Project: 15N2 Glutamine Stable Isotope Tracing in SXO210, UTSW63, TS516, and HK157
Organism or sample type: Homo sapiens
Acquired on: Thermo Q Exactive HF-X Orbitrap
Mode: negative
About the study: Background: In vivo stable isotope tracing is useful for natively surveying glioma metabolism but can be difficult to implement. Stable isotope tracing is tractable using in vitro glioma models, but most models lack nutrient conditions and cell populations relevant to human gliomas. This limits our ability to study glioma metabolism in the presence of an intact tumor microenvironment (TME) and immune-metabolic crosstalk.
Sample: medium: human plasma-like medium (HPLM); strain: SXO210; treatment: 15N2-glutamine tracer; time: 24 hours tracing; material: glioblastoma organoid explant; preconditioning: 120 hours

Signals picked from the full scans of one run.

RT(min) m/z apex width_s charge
1.32 135.945 3.4e7 24 1
1.32 94.981 3.2e7 6 -
1.32 199.170 1.6e7 14 1
1.32 722.513 2.7e6 19 -
1.32 269.139 1.5e6 15 -
1.32 768.554 1.3e6 22 1
1.33 257.176 2.3e6 15 1
1.33 139.938 1.6e6 136 -
1.33 742.540 1.6e6 22 -
1.33 744.555 1.5e6 24 1
1.35 94.981 3.5e7 8 -
1.35 716.524 1.1e6 22 1
1.37 236.105 4.1e6 16 1
1.37 555.272 2.3e6 22 1
1.37 221.154 1.9e6 17 1
1.37 220.147 1.6e6 16 -
1.39 94.981 3.6e7 15 -
1.39 185.154 2.1e6 14 1
1.39 533.288 1.9e6 17 1
1.39 531.272 1.7e6 20 1
1.41 509.288 4.6e6 20 1
1.41 296.036 2.3e6 9 -
1.43 94.981 3.3e7 5 -
1.45 507.272 3.2e6 18 1
1.47 171.139 1.1e7 15 1
1.49 215.165 1.3e6 14 -
1.50 157.123 9.5e6 5 -
1.52 909.550 3.8e6 16 -
1.52 883.534 2.8e6 17 -
1.52 911.566 2.6e6 17 1
1.52 914.585 1.4e6 16 -
1.56 249.032 1.9e6 10 1
1.58 885.550 3.7e7 17 1
1.58 834.529 2.7e7 22 -
1.58 836.545 1.4e7 20 -
1.58 913.581 2.7e6 17 -
1.58 910.553 2.2e6 16 -
1.58 884.538 1.4e6 17 -
1.58 98.396 1.3e6 17 -
1.60 157.123 2.5e7 10 1
1.60 138.019 3.9e6 9 1
1.66 838.561 1.1e7 22 1
1.67 94.981 3.5e7 3 -
1.67 135.945 2.6e7 25 -
1.67 812.545 2.5e7 19 1
1.67 835.533 1.6e7 22 -
1.67 810.529 1.3e7 20 1
1.67 837.548 6.2e6 20 -
1.67 861.550 5.3e6 17 1
1.67 98.949 4.5e6 9 -
1.67 863.566 4.0e6 18 1
1.67 857.518 1.7e6 19 1
1.67 859.534 1.6e6 18 1
1.67 100.946 1.3e6 9 -
1.67 209.095 1.2e6 9 -
1.69 788.545 2.8e7 18 1
1.69 786.529 5.7e6 17 1
1.69 833.518 1.4e6 18 -
1.71 165.019 2.4e7 7 -
1.73 221.082 3.4e6 9 1
1.75 143.108 1.3e7 10 1
1.75 187.134 2.0e6 10 -
1.77 163.061 5.2e6 31 -
1.77 220.101 1.1e6 10 -
1.84 94.981 3.9e7 27 -
1.84 112.985 2.4e6 8 -
1.84 177.092 1.8e6 9 1
1.84 196.025 1.4e6 8 1
1.88 213.964 1.8e7 7 1
1.94 246.039 3.7e6 8 1
1.94 159.066 1.6e6 11 -
1.96 192.049 5.4e7 11 1
1.96 333.091 3.5e7 11 1
1.96 289.101 1.2e7 10 1
1.96 193.052 5.0e6 11 -
1.96 185.027 1.6e6 9 -
1.98 129.092 2.0e6 9 -
2.00 114.936 2.5e6 73 -
2.01 207.012 6.5e7 7 1
2.01 171.102 3.1e6 17 1
2.01 255.236 1.2e6 9 -
2.01 116.934 1.2e6 64 -
2.03 145.087 2.3e6 8 -
2.05 129.056 1.5e7 14 1
2.07 94.981 3.6e7 7 -
2.07 159.102 1.7e6 8 -
2.09 135.971 1.8e6 9 -
2.09 215.092 1.5e6 10 -
2.09 180.033 1.5e6 9 -
2.11 179.038 2.5e6 9 -
2.11 199.007 1.2e6 8 -
2.13 165.019 2.3e7 8 -
2.13 137.024 1.9e6 9 -
2.13 277.122 1.7e6 19 -
2.13 225.186 1.6e6 20 1
2.15 293.175 1.1e6 17 -
2.17 255.088 1.5e6 16 2
2.18 443.171 1.3e6 14 1
2.20 464.314 3.9e6 17 1
2.20 500.278 1.7e6 16 1
